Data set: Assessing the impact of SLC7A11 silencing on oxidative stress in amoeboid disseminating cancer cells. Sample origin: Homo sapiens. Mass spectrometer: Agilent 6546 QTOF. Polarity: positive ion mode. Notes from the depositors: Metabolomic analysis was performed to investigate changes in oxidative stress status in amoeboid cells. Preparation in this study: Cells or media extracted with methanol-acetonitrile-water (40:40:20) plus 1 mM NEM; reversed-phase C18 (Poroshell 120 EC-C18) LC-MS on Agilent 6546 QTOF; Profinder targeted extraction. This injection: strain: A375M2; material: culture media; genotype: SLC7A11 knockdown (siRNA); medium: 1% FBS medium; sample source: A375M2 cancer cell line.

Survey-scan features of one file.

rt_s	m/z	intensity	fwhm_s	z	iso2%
639	1030.771	1.5e4	6	2	-
639	798.823	1.3e4	6	-	-
639	1025.027	1.2e4	6	-	-
639	799.022	1.2e4	6	-	-
639	315.157	1.1e4	6	-	-
639	798.620	1.1e4	6	-	-
639	1029.517	1.0e4	9	1	94
639	970.003	9.9e3	5	-	-
639	776.206	9.5e3	5	-	-
639	821.028	9.4e3	5	-	-
639	823.621	9.0e3	7	-	-
639	776.006	8.9e3	5	-	-
639	196.056	8.4e3	5	-	-
639	273.147	8.3e3	5	-	-
639	799.223	8.0e3	5	-	-
639	1029.271	8.0e3	10	2	-
639	1036.774	7.5e3	6	-	-
639	188.072	7.4e3	8	-	-
639	820.225	7.3e3	4	1	-
639	384.149	6.7e3	5	-	-
639	167.054	6.6e3	5	-	-
639	998.024	6.5e3	6	2	-
639	1367.376	6.4e3	4	-	-
639	489.182	6.3e3	4	-	-
639	1069.521	6.2e3	8	-	-
639	1029.764	6.0e3	9	-	-
639	803.420	5.9e3	4	-	-
639	686.685	5.8e3	5	3	-
640	824.221	1.1e4	8	-	-
640	438.202	1.1e4	5	-	-
640	406.214	1.0e4	5	-	-
640	701.486	8.4e3	4	-	-
640	1029.534	8.2e3	10	-	-
640	998.276	8.1e3	6	-	-
640	776.405	7.6e3	4	-	-
640	1042.017	7.4e3	4	2	-
640	319.097	6.0e3	5	-	-
640	1003.771	5.8e3	6	-	-
641	260.183	2.1e4	5	-	-
641	184.041	2.1e4	9	-	-
